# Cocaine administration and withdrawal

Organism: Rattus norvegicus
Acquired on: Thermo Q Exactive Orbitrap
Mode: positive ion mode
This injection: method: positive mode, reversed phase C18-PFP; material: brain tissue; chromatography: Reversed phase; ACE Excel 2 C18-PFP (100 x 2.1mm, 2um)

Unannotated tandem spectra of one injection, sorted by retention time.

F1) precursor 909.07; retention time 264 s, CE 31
(450.79, 4)
(507.31, 7)
(541.66, 3)
(542.36, 8)
(563.82, 3)
(572.83, 5)
(725.26, 8)
(734.30, 4)
(777.30, 5)
(790.75, 27)
(791.41, 4)
(827.37, 14)
(841.54, 4)
(842.42, 4)
(859.09, 23)
(865.04, 100)
(889.66, 5)
(890.33, 4)

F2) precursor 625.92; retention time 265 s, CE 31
(199.08, 10)
(221.16, 24)
(229.50, 22)
(243.08, 15)
(251.63, 29)
(265.01, 14)
(273.57, 27)
(276.37, 10)
(285.51, 10)
(291.10, 9)
(295.42, 24)
(300.10, 11)
(305.75, 18)
(314.70, 15)
(317.51, 21)
(320.49, 26)
(329.45, 12)
(335.11, 27)
(344.11, 11)
(349.83, 19)
(364.46, 15)
(379.12, 9)
(525.93, 13)
(584.96, 12)
(590.69, 29)
(605.47, 27)
(608.17, 14)
(614.38, 100)

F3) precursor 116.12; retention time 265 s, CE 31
(70.07, 100)
(84.06, 10)

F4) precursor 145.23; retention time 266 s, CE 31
(85.09, 100)
(86.09, 6)
(99.08, 4)
(103.08, 4)
(127.03, 52)

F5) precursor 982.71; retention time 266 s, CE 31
(542.41, 23)
(706.32, 32)
(803.49, 27)
(835.59, 18)
(893.22, 23)
(898.79, 69)
(901.95, 29)
(910.12, 21)
(927.54, 23)
(928.47, 35)
(929.36, 18)
(930.76, 51)
(931.53, 19)
(934.09, 27)
(937.11, 74)
(938.10, 100)
(939.81, 79)
(940.57, 23)
(947.39, 24)
(950.76, 21)
(954.25, 27)
(960.09, 45)
(961.63, 23)
(963.59, 20)
(964.67, 31)
(965.48, 72)
(968.42, 27)
(969.28, 28)

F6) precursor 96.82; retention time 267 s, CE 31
(55.16, 58)
(69.16, 100)
(78.19, 3)
(79.21, 23)

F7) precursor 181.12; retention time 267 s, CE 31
(132.18, 4)
(133.17, 62)
(134.14, 100)
(135.11, 22)
(148.99, 13)
(162.03, 5)
(163.04, 5)

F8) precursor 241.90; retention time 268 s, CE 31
(209.12, 9)
(223.19, 3)
(225.08, 100)

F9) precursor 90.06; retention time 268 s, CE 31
(57.14, 3)
(60.88, 11)
(62.00, 43)
(72.15, 100)

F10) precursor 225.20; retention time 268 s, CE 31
(119.09, 6)
(133.14, 100)
(134.24, 8)
(161.14, 42)
(162.16, 5)
(165.07, 9)
(174.12, 20)
(189.02, 5)
(192.04, 3)
(207.09, 54)
(208.09, 6)

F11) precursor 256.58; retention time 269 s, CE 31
(129.05, 11)
(130.17, 8)
(135.14, 11)
(159.04, 8)
(192.08, 12)
(199.11, 44)
(210.16, 28)
(211.13, 38)
(212.25, 27)
(213.04, 33)
(214.20, 15)
(220.28, 13)
(223.43, 11)
(224.10, 21)
(224.96, 36)
(225.87, 11)
(227.01, 36)
(228.19, 34)
(229.17, 27)
(237.18, 11)
(238.08, 88)
(239.04, 100)
(240.17, 8)
(241.12, 11)
(242.22, 10)
(243.00, 17)
(247.26, 9)
(256.26, 36)

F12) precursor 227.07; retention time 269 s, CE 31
(119.12, 6)
(120.21, 6)
(133.14, 73)
(134.15, 100)
(135.21, 5)
(161.13, 25)
(162.14, 50)
(163.13, 4)
(165.11, 3)
(166.11, 9)
(167.17, 6)
(174.14, 13)
(175.14, 28)
(178.11, 3)
(180.19, 3)
(190.09, 9)
(208.13, 67)
(209.12, 50)
(210.14, 5)
